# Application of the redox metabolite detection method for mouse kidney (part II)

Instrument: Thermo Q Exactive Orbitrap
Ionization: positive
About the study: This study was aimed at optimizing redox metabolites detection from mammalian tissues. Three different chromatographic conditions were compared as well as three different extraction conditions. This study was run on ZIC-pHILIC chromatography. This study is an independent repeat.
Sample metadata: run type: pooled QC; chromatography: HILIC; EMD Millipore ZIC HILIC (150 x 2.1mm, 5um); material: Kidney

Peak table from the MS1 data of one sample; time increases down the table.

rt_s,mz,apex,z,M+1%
44,217.107,3.8e4,-,-
44,131.086,3.5e4,-,-
44,159.100,3.4e4,-,-
44,187.144,3.2e4,-,-
44,846.755,3.0e4,-,-
46,127.087,4.7e4,-,-
46,315.253,3.6e4,-,-
46,112.076,3.6e4,-,-
46,448.350,3.3e4,-,-
47,220.178,4.4e4,-,-
47,164.971,3.1e4,-,-
49,306.264,4.5e4,-,-
49,170.118,4.2e4,-,-
49,128.071,4.1e4,-,-
49,181.122,4.0e4,-,-
49,87.044,3.6e4,-,-
49,294.264,3.2e4,-,-
49,132.965,3.1e4,-,-
50,125.107,4.2e4,-,-
50,239.128,4.1e4,-,-
52,142.086,4.7e4,-,-
52,155.070,3.8e4,-,-
52,198.001,3.1e4,-,-
53,156.102,3.3e4,-,-
55,794.723,6.1e4,-,-
55,305.303,3.0e4,-,-
55,156.077,3.0e4,-,-
56,929.835,4.9e4,-,-
56,338.342,4.3e4,-,-
56,332.006,4.2e4,-,-
56,934.875,4.1e4,-,-
56,476.199,3.9e4,-,-
56,403.305,3.7e4,-,-
56,227.200,3.4e4,-,-
58,235.180,4.9e4,-,-
58,370.432,4.8e4,-,-
58,166.107,4.7e4,-,-
58,189.123,4.2e4,-,-
58,126.103,3.4e4,-,-
58,160.153,3.4e4,-,-
